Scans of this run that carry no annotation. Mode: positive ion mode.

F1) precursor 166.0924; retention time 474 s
INTENSE, over 30%: m/z 124.0867
MODERATE, 5 to 30%: m/z 125.0879 125.0685 149.0922 115.9614 148.0812

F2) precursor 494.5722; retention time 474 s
INTENSE, over 30%: m/z 494.5656
FAINT, up to 5%: m/z 492.5857 163.0411 243.2890 168.1063 256.9671 251.0496 327.2779 491.4207 97.0920

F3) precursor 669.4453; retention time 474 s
INTENSE, over 30%: m/z 669.4514
MODERATE, 5 to 30%: m/z 186.1162 166.1298 667.4559 273.6975 286.7501 562.3926 637.3553 649.1932 364.8053

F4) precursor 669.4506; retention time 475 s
INTENSE, over 30%: m/z 669.4487 215.1462
MODERATE, 5 to 30%: m/z 455.8580 354.2292 273.1348 176.1430 609.4739 659.9880 302.1895 117.0919

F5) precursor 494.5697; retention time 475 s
INTENSE, over 30%: m/z 494.5624
FAINT, up to 5%: m/z 270.3195 269.2928 133.0809 468.7475 218.0941 377.9319 184.0139 456.4109 142.9451

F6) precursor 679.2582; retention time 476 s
INTENSE, over 30%: m/z 365.1343 337.1054
MODERATE, 5 to 30%: m/z 366.1414 338.1075
FAINT, up to 5%: m/z 677.4255 677.3965

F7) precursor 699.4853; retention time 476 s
INTENSE, over 30%: m/z 699.4788
MODERATE, 5 to 30%: m/z 337.1075 696.9890 338.1097 117.0888 101.0967 697.5107 99.0817 244.1581 331.7384

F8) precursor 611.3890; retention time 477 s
INTENSE, over 30%: m/z 611.3915 87.0436
MODERATE, 5 to 30%: m/z 608.9095 283.2649 444.8647 145.0856 565.9488 589.4116 463.8713
FAINT, up to 5%: m/z 559.8638

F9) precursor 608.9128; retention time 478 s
INTENSE, over 30%: m/z 87.0449 81.0314 200.1211 88.0418
MODERATE, 5 to 30%: m/z 597.9642 186.1236 408.9494 601.7382 225.1443 203.1266

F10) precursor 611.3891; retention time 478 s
INTENSE, over 30%: m/z 611.3906
MODERATE, 5 to 30%: m/z 87.0439 608.9085 609.4152 200.1228 258.1645 229.1408
FAINT, up to 5%: m/z 339.1010 255.1582 588.9102

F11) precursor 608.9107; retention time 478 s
INTENSE, over 30%: m/z 87.0440 608.9111 200.1172 203.1285 606.4341
MODERATE, 5 to 30%: m/z 80.9467 588.8976 179.0916 605.4197 337.1000

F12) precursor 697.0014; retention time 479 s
INTENSE, over 30%: m/z 697.0032 337.1006 117.0908 233.1701 688.9832
MODERATE, 5 to 30%: m/z 175.1320 194.1142 257.0872 350.2036 216.1195

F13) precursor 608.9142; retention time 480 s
INTENSE, over 30%: m/z 608.9095 87.0446
MODERATE, 5 to 30%: m/z 261.1723 337.0990 283.2679 87.0217 159.1330 588.3956 227.1301 603.9427

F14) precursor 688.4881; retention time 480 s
INTENSE, over 30%: m/z 117.0902 175.1329 186.1232 233.1696 215.1443
MODERATE, 5 to 30%: m/z 273.1872 118.0944 389.2518 99.0789 157.1047

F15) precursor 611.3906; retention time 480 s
INTENSE, over 30%: m/z 611.3911
MODERATE, 5 to 30%: m/z 87.0426 609.3970 609.4264 608.9185 229.1405 609.3237 200.1227
FAINT, up to 5%: m/z 203.1276 283.2599

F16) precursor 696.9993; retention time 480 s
INTENSE, over 30%: m/z 697.0026 117.0909 175.1375 233.1719 176.1337 291.2184
MODERATE, 5 to 30%: m/z 337.1023 688.4837 505.3375 313.1902

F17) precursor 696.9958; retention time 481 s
INTENSE, over 30%: m/z 697.0053 117.0905 337.1060 215.1464 175.1317 688.9902
MODERATE, 5 to 30%: m/z 187.1332 261.1084 339.1131 694.5149

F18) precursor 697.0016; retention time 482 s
INTENSE, over 30%: m/z 697.0004 175.1321 117.0931 233.1747
MODERATE, 5 to 30%: m/z 360.7484 688.4987 186.1192 291.2177 81.0337 337.0940

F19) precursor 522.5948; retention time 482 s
INTENSE, over 30%: m/z 522.5988
MODERATE, 5 to 30%: m/z 517.1645 519.5062 337.1033 312.9657 484.9698 443.3606 142.9447
FAINT, up to 5%: m/z 81.0308 109.1041

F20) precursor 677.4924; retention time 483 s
INTENSE, over 30%: m/z 365.1356 337.1031
MODERATE, 5 to 30%: m/z 175.1325 117.0906 366.1402 338.1005 233.1712 137.1062
FAINT, up to 5%: m/z 176.1346

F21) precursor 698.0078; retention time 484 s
INTENSE, over 30%: m/z 337.1111 117.0894 175.1280 233.1782 696.4847 689.4904
MODERATE, 5 to 30%: m/z 273.1849 605.7894 199.1505 233.0583

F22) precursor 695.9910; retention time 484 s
INTENSE, over 30%: m/z 273.1843 215.1593 244.1629 175.1365 311.2925 184.8818 337.1101 270.7103 117.0859 688.4964

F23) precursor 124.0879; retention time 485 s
INTENSE, over 30%: m/z 124.0867
MODERATE, 5 to 30%: m/z 116.9739
FAINT, up to 5%: m/z 115.9747 80.0504

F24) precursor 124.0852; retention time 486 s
INTENSE, over 30%: m/z 124.0868
MODERATE, 5 to 30%: m/z 83.0578 116.9708
FAINT, up to 5%: m/z 82.0663 115.9662

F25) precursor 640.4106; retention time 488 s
INTENSE, over 30%: m/z 640.4117
MODERATE, 5 to 30%: m/z 637.9317 87.0442 638.4361 88.0466 200.1192 261.1661
FAINT, up to 5%: m/z 101.0760 625.4811 81.0310

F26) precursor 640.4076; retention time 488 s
INTENSE, over 30%: m/z 640.4083 87.0426
MODERATE, 5 to 30%: m/z 637.9354 638.4341 81.0312 229.1444 638.6168 175.1431 359.2030 258.1837

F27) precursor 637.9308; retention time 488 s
INTENSE, over 30%: m/z 87.0432 637.9275 200.1229
MODERATE, 5 to 30%: m/z 203.1266 617.4089 229.1437 283.2629 617.9134 258.1635 374.7495

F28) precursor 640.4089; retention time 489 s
INTENSE, over 30%: m/z 640.4133
MODERATE, 5 to 30%: m/z 87.0432 637.9290 638.4373 287.1852
FAINT, up to 5%: m/z 88.0482 200.1189 229.1456 637.4629 81.0311

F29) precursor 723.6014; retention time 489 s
INTENSE, over 30%: m/z 723.6058
MODERATE, 5 to 30%: m/z 175.1310 233.1738 117.0898 291.2119 337.1048 365.1362 718.8340 285.2084 721.4218

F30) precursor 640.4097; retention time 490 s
INTENSE, over 30%: m/z 640.4100
MODERATE, 5 to 30%: m/z 87.0451 638.4313 637.9295
FAINT, up to 5%: m/z 258.1710 617.4257 81.0310 198.1348 229.1456 345.2245

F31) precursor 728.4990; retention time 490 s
INTENSE, over 30%: m/z 728.5004
MODERATE, 5 to 30%: m/z 117.0899 726.0157 726.5221 337.1003 725.8440 87.0448 215.1411
FAINT, up to 5%: m/z 545.3632 724.5999

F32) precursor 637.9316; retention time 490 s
INTENSE, over 30%: m/z 87.0440 637.9352
MODERATE, 5 to 30%: m/z 229.1458 145.0872 88.0449 337.1100 200.1180 319.2201 81.0323 261.1694

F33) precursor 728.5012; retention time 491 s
INTENSE, over 30%: m/z 728.4993
MODERATE, 5 to 30%: m/z 726.0195 726.5199 117.0901 726.1682 233.1750 215.1463
FAINT, up to 5%: m/z 175.1324 725.6148 313.2015

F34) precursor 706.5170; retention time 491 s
INTENSE, over 30%: m/z 365.1332 117.0899
MODERATE, 5 to 30%: m/z 233.1771 366.1402 175.1315 703.6370 291.2271 204.1523 118.0929 407.3030

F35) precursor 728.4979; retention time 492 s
INTENSE, over 30%: m/z 728.4968
MODERATE, 5 to 30%: m/z 726.0232 726.5203 175.1326 117.0907 726.1735 725.8325 337.1012
FAINT, up to 5%: m/z 186.1238 215.1435

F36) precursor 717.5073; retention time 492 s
INTENSE, over 30%: m/z 117.0907 233.1759 175.1309 186.1222 115.0739 273.1846
MODERATE, 5 to 30%: m/z 371.2309 176.1373 302.2264 328.7585

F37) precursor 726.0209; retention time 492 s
INTENSE, over 30%: m/z 726.0225 175.1301 117.0899 723.6046 337.1086
MODERATE, 5 to 30%: m/z 233.1784 718.0021 81.0316 186.1244 108.0856

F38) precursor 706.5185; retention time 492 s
INTENSE, over 30%: m/z 365.1353 117.0914 703.6328 175.1360 233.1745
MODERATE, 5 to 30%: m/z 704.6367 366.1379 291.2171 176.1320 115.0773

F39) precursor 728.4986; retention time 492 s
INTENSE, over 30%: m/z 728.4988
MODERATE, 5 to 30%: m/z 726.5231 117.0905 726.0240 725.8334 215.1409 725.5035
FAINT, up to 5%: m/z 87.0447 175.1324 244.1665

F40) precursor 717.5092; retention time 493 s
INTENSE, over 30%: m/z 117.0905 175.1317 215.1419 186.1250 101.0955 244.1525
MODERATE, 5 to 30%: m/z 389.2439 233.1758 273.1877 99.0796

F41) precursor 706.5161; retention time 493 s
INTENSE, over 30%: m/z 365.1353 117.0904 175.1315
MODERATE, 5 to 30%: m/z 204.1555 703.6309 366.1398 99.0817 233.1717 337.1055 704.6461

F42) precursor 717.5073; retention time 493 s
INTENSE, over 30%: m/z 117.0900 175.1312 233.1762 244.1637 186.1245 215.1475
MODERATE, 5 to 30%: m/z 115.0741 291.2174 273.1827 273.1654

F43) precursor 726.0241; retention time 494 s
INTENSE, over 30%: m/z 726.0205 723.5977 117.0898 722.5973 175.1334 337.1013 186.1241 215.1500 563.3762
MODERATE, 5 to 30%: m/z 115.0794

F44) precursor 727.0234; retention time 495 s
INTENSE, over 30%: m/z 117.0903 115.0739 175.1319 99.0795 563.3819 233.1777 725.5008 87.0439 215.1563 273.1845

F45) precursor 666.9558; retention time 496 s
INTENSE, over 30%: m/z 87.0432 666.9587 200.1214 664.4828 229.1387 240.1740
MODERATE, 5 to 30%: m/z 203.1302 271.2069 664.9664 83.0900

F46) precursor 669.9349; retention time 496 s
INTENSE, over 30%: m/z 669.9321 87.0448 667.4566
MODERATE, 5 to 30%: m/z 666.9487 667.9631 365.1315 115.0736 145.0833 647.4126 666.6236

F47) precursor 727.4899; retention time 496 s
INTENSE, over 30%: m/z 727.4926
MODERATE, 5 to 30%: m/z 117.0938 175.1327 108.0859 725.5051 101.0970 87.0427 233.1703 273.1835 99.0767

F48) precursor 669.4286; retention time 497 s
INTENSE, over 30%: m/z 669.4298
MODERATE, 5 to 30%: m/z 667.4529 87.0435 666.9509 258.1644
FAINT, up to 5%: m/z 203.1284 229.1434 646.4352 316.2072 311.2951

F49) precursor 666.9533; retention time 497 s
INTENSE, over 30%: m/z 87.0433 203.1292 666.9453 664.4741
MODERATE, 5 to 30%: m/z 646.4355 664.9644 81.0286 229.1451 495.2620 337.1036

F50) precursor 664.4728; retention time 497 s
INTENSE, over 30%: m/z 87.0438 117.0901 203.1290 81.0325 337.1013 664.4769 596.6418
MODERATE, 5 to 30%: m/z 287.1804 257.1578 309.2814

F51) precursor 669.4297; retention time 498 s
INTENSE, over 30%: m/z 669.4317
MODERATE, 5 to 30%: m/z 666.9510 87.0433 667.4489 646.9293 200.1196
FAINT, up to 5%: m/z 81.0317 258.1473 203.1293 646.4330

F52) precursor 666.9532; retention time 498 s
INTENSE, over 30%: m/z 87.0437 666.9528
MODERATE, 5 to 30%: m/z 203.1322 145.0839 229.1427 515.3226 200.1340 287.1869 646.4285 226.1150

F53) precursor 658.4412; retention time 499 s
INTENSE, over 30%: m/z 87.0429
MODERATE, 5 to 30%: m/z 200.1216 203.1256 145.0879 509.2949 88.0472 337.1028 117.0820 255.1645 258.1639

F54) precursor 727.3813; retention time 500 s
INTENSE, over 30%: m/z 337.1028
MODERATE, 5 to 30%: m/z 117.0907 338.1073 725.4985 99.0783 175.1320 291.2170 259.8529 505.3320 157.1227

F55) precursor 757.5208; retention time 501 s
INTENSE, over 30%: m/z 757.5225
MODERATE, 5 to 30%: m/z 755.0444 755.5434 365.1382 117.0924 366.1375
FAINT, up to 5%: m/z 175.1311 233.1788 215.1455 445.2498

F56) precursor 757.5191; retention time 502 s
INTENSE, over 30%: m/z 757.5190
MODERATE, 5 to 30%: m/z 755.5458 755.0476 365.1400 117.0914 175.1310
FAINT, up to 5%: m/z 244.1644 337.0964 747.5320 755.4562

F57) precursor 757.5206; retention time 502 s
INTENSE, over 30%: m/z 757.5197
MODERATE, 5 to 30%: m/z 755.5486 755.0397 175.1310 365.1350 233.1755 117.0901
FAINT, up to 5%: m/z 244.1660 186.1243 389.2529

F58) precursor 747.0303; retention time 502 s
INTENSE, over 30%: m/z 745.1803 117.0896 745.5152 744.8463 186.1242
MODERATE, 5 to 30%: m/z 175.1332 744.4965 215.1420 233.1742 291.2184

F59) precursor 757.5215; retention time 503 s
INTENSE, over 30%: m/z 757.5190
MODERATE, 5 to 30%: m/z 755.0458 755.5373
FAINT, up to 5%: m/z 117.0934 175.1328 302.2112 273.1854 365.1341 746.5185 244.1620

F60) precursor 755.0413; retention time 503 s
INTENSE, over 30%: m/z 755.0499 117.0909
MODERATE, 5 to 30%: m/z 365.1330 233.1773 175.1288 719.5045 337.1108 302.2208 430.2898 258.0794

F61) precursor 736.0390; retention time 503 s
INTENSE, over 30%: m/z 117.0897 175.1334 115.0761
MODERATE, 5 to 30%: m/z 233.1741 99.0824 438.2945 496.3356 204.1519 291.2144 409.2665

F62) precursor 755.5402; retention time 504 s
INTENSE, over 30%: m/z 755.5489 117.0900 273.1827 619.4009 175.1323 365.1371
MODERATE, 5 to 30%: m/z 754.0399 233.1773 747.0509 302.2065

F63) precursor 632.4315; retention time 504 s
INTENSE, over 30%: m/z 632.4323
MODERATE, 5 to 30%: m/z 337.1056 629.9497 630.4598 87.0458 229.1419
FAINT, up to 5%: m/z 157.1256 177.1147 630.2740 293.2293

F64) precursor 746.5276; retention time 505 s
INTENSE, over 30%: m/z 744.8476 117.0906 175.1308 186.1247
MODERATE, 5 to 30%: m/z 215.1439 743.1949 233.1794 244.1630 743.5270 744.4985

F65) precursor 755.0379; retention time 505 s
INTENSE, over 30%: m/z 755.0421 117.0910 115.0763 233.1741
MODERATE, 5 to 30%: m/z 366.1299 302.2243 157.1195 746.5185 331.2087 447.2876

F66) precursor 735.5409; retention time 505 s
INTENSE, over 30%: m/z 117.0895 175.1327 233.1752 505.3408 525.3572 733.5626
MODERATE, 5 to 30%: m/z 305.8742 204.1551 115.0723 563.3878

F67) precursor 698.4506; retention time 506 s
INTENSE, over 30%: m/z 698.4496
MODERATE, 5 to 30%: m/z 695.9763 696.4708 87.0437
FAINT, up to 5%: m/z 675.4433 185.1196 646.4468 233.1797 255.1624 88.0483

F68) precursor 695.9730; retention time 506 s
INTENSE, over 30%: m/z 695.9693 87.0449 81.0299 693.5001
MODERATE, 5 to 30%: m/z 675.4533 200.1229 203.1262 693.9924 299.2394 175.1317

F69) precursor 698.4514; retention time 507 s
INTENSE, over 30%: m/z 698.4534
MODERATE, 5 to 30%: m/z 695.9741 696.4758 87.0451 287.1862
FAINT, up to 5%: m/z 258.1632 417.2538 229.1431 316.2050 337.0999

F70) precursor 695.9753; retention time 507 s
INTENSE, over 30%: m/z 695.9764 87.0438
MODERATE, 5 to 30%: m/z 258.1638 694.0013 229.1408 675.4601 287.1890 693.4819 233.1687 687.2845

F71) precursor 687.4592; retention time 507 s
INTENSE, over 30%: m/z 87.0430 229.1391 117.0881
MODERATE, 5 to 30%: m/z 200.1240 81.0288 203.1306 683.9221 99.0807 258.1640 337.0971

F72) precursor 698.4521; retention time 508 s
INTENSE, over 30%: m/z 698.4521
MODERATE, 5 to 30%: m/z 695.9739 696.4781 87.0432 203.1276
FAINT, up to 5%: m/z 337.1059 117.0921 200.1230 229.1427 675.4379

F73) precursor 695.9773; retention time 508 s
INTENSE, over 30%: m/z 87.0436 695.9727
MODERATE, 5 to 30%: m/z 117.0904 203.1289 200.1156 693.5044 693.7339 694.0062 693.4572 676.4475

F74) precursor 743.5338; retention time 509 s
INTENSE, over 30%: m/z 215.1437 117.0896 737.5038 157.1190 87.0432 233.1736 743.5276 101.0965 467.3085 273.1852

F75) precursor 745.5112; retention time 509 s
INTENSE, over 30%: m/z 745.5134 175.1322
MODERATE, 5 to 30%: m/z 743.5194 743.1846 233.1758 743.8608 117.0902 525.3502 244.1710 742.4986

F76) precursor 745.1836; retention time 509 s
INTENSE, over 30%: m/z 745.1819
MODERATE, 5 to 30%: m/z 743.5297 175.1317 743.1991 409.2693 742.4973 305.8724 117.0900 563.3807 738.5111

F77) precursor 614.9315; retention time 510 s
INTENSE, over 30%: m/z 157.1234 87.0453 611.8932 612.4780 99.0817 612.3890 337.1049 594.8924 611.3916 612.9213

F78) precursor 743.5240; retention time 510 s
INTENSE, over 30%: m/z 743.5225 117.0892 505.3333 233.1791 99.0805 447.2934 363.9106 741.4795 157.1061 186.1204

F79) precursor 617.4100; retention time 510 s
INTENSE, over 30%: m/z 617.4087
MODERATE, 5 to 30%: m/z 337.1040 175.1396 615.5837 614.9374 615.4161 503.9925 157.1230 81.0302 614.4236

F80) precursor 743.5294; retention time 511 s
INTENSE, over 30%: m/z 743.5322 186.1234 117.0906 409.2670 99.0801 233.1744 621.4158 337.1034 496.8411 737.5019

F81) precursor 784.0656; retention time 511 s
INTENSE, over 30%: m/z 784.0651 175.1311
MODERATE, 5 to 30%: m/z 117.0923 337.1025 186.1229 87.0445 233.1635 271.1344 606.9982 244.1549

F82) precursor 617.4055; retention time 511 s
INTENSE, over 30%: m/z 617.4108
MODERATE, 5 to 30%: m/z 337.0983 615.5812 157.1219 614.9202 99.0800 615.4180 594.9027 233.1748 614.4043

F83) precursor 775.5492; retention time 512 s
INTENSE, over 30%: m/z 117.0901 175.1322 215.1487 233.1750
MODERATE, 5 to 30%: m/z 270.7149 244.1657 389.2463 186.1228 81.0291 445.2704

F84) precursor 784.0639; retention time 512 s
INTENSE, over 30%: m/z 784.0604
MODERATE, 5 to 30%: m/z 175.1322 117.0904 81.0310 337.0997 233.1770 176.1386 781.5845 429.2899 244.1662

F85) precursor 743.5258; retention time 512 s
INTENSE, over 30%: m/z 743.5273 737.5088 741.4783 99.0794 117.0930 679.4568 157.1237 467.3067 87.0438 389.2466

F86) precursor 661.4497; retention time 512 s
INTENSE, over 30%: m/z 661.4485
MODERATE, 5 to 30%: m/z 658.9796 87.0450 99.0790 659.4891 81.0308 206.1393 101.0963 286.8364
FAINT, up to 5%: m/z 291.2290

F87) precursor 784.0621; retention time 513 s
INTENSE, over 30%: m/z 784.0712 117.0913 175.1339
MODERATE, 5 to 30%: m/z 233.1736 302.2062 215.1467 337.1082 775.5732 429.2921 449.1821

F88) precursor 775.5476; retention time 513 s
INTENSE, over 30%: m/z 117.0915 175.1326 233.1763 215.1421
MODERATE, 5 to 30%: m/z 81.0317 244.1648 302.2084 186.1238 273.1844 773.5658

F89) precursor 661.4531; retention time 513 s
INTENSE, over 30%: m/z 661.4545
MODERATE, 5 to 30%: m/z 659.4803 658.9742 264.1820 99.0809 206.1426
FAINT, up to 5%: m/z 659.9394 551.3323 81.0309 157.1189

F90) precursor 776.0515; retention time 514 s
INTENSE, over 30%: m/z 117.0905 175.1293 186.1232 233.1754
MODERATE, 5 to 30%: m/z 215.1463 273.1943 244.1629 118.0955 291.2135 101.0947

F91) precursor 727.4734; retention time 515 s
INTENSE, over 30%: m/z 727.4749 724.9935
MODERATE, 5 to 30%: m/z 725.4957 117.0906 87.0447 175.1317 233.1749 337.1086 115.0741 203.1263

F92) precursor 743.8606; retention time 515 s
INTENSE, over 30%: m/z 741.4954 741.9976 743.8653 737.5001 621.4142 447.2972 679.4658 117.0923 115.0781 389.2502

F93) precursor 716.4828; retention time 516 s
INTENSE, over 30%: m/z 87.0448 200.1190 229.1481
MODERATE, 5 to 30%: m/z 203.1274 81.0321 117.0901 115.0726 145.0851 101.0941 121.0304

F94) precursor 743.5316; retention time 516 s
INTENSE, over 30%: m/z 743.5277 737.5054 117.0899 447.2930 621.4125 563.3795 525.8497 99.0796 679.4614 409.2678

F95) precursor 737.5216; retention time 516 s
INTENSE, over 30%: m/z 117.0888 175.1298 267.1779 563.3765 87.0426 505.3326 735.4523 447.2923 81.0311 438.2869

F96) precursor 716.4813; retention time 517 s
INTENSE, over 30%: m/z 87.0441 203.1267
MODERATE, 5 to 30%: m/z 200.1220 117.0901 121.0286 233.1768 261.1690 229.1406 319.2139 337.1076

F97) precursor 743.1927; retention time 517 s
INTENSE, over 30%: m/z 743.1965 175.1347 737.4993 679.4635 438.7906 496.3211 563.3796 215.1420 525.3506 247.8298

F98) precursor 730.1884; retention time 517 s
INTENSE, over 30%: m/z 727.4742 727.9737 728.4779
MODERATE, 5 to 30%: m/z 117.0903 108.0844 337.1043 99.0801 447.2915 215.1484 137.1060

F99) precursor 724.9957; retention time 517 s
INTENSE, over 30%: m/z 724.9979 117.0892 87.0436 175.1320 108.0851
MODERATE, 5 to 30%: m/z 722.5190 233.1741 203.1275 99.0798 157.1235

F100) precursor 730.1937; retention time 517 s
INTENSE, over 30%: m/z 727.4736 727.9751 728.4771
MODERATE, 5 to 30%: m/z 108.0851 175.1326 117.0906 166.1295 233.1783 87.0429 215.1487

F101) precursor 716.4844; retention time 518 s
INTENSE, over 30%: m/z 87.0440 203.1300 200.1209
MODERATE, 5 to 30%: m/z 115.0734 287.1880 81.0303 145.0882 99.0826 175.1365 258.1647

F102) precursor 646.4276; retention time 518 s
INTENSE, over 30%: m/z 646.4272 337.1046
MODERATE, 5 to 30%: m/z 644.4624 643.9497 99.0818 643.5087 157.1237
FAINT, up to 5%: m/z 623.4133 320.8921 172.0212

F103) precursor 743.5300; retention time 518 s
INTENSE, over 30%: m/z 743.5321 737.5034 117.0917 438.2909 447.2886 305.8709 612.4166 175.1330 99.0790 738.4910

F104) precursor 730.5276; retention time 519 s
INTENSE, over 30%: m/z 727.4737 727.9739 728.4774
MODERATE, 5 to 30%: m/z 728.9815 108.0853 117.0907 175.1320 99.0790 166.1272 115.0769

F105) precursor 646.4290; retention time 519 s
INTENSE, over 30%: m/z 337.1055 646.4274
MODERATE, 5 to 30%: m/z 643.9469 644.4471 157.1201 206.1409 99.0812 233.1726 623.4333 365.1462

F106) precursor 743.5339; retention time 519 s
INTENSE, over 30%: m/z 743.5273 447.2981 117.0912 525.3502 505.3353 621.4158 186.1250 467.3107 175.1312 679.4620

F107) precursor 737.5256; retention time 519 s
INTENSE, over 30%: m/z 735.4642 447.2904 233.1744 438.2894 467.3115 81.0305 117.0885 496.3275 389.2508 99.0783

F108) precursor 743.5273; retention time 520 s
INTENSE, over 30%: m/z 737.4971 87.0435 563.3788 743.5317 117.0895 505.3354 621.4167 99.0788 175.1315 447.2979

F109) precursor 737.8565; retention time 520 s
INTENSE, over 30%: m/z 117.0904 679.4558 175.1314 267.1770 735.4623 621.4138 438.2868 563.3729 389.2468 215.1420

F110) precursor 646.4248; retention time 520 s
INTENSE, over 30%: m/z 646.4273 337.1039
MODERATE, 5 to 30%: m/z 644.4337 157.1172 643.9383 623.4229 99.0797 337.0696 365.1284 626.4578

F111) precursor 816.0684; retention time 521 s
INTENSE, over 30%: m/z 816.0602
MODERATE, 5 to 30%: m/z 813.5897 814.0900 813.0911 117.0904 814.5452 175.1330 233.1760 337.1073 622.4208

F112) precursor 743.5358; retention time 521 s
INTENSE, over 30%: m/z 743.5266 233.1744 447.2935 525.3503 389.2592 117.0910 380.2480 737.5126 157.1219 467.3119

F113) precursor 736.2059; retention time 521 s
INTENSE, over 30%: m/z 175.1323 267.1773 438.2860 505.3344 305.8702 447.2916 117.0900 467.3091 101.0964 99.0825

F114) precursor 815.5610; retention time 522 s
INTENSE, over 30%: m/z 815.5613
MODERATE, 5 to 30%: m/z 813.5876 813.0852 175.1319 117.0922 233.1727
FAINT, up to 5%: m/z 337.1061 305.8767 804.5635 505.3168

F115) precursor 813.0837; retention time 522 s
INTENSE, over 30%: m/z 117.0896 813.0817 175.1317 291.2185 337.1137
MODERATE, 5 to 30%: m/z 99.0809 467.3102 737.4941 368.2640 101.0959

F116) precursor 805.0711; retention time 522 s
INTENSE, over 30%: m/z 117.0898 175.1343 186.1239 233.1755 215.1437
MODERATE, 5 to 30%: m/z 244.1649 291.2164 195.1502 87.0421 115.0740

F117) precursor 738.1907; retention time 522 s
INTENSE, over 30%: m/z 117.0909 467.3051 233.1770 679.4630 175.1326 409.2689 186.1242 101.0943 496.3324 267.1756

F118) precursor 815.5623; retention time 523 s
INTENSE, over 30%: m/z 815.5624
MODERATE, 5 to 30%: m/z 813.0882 813.5909 175.1321 117.0898
FAINT, up to 5%: m/z 244.1644 215.1422 99.0803 233.1817 273.1886

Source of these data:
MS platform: maXis
Study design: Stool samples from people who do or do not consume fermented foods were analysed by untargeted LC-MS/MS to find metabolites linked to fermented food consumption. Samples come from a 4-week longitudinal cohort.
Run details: run type: blank
Project: Danone fermentation study
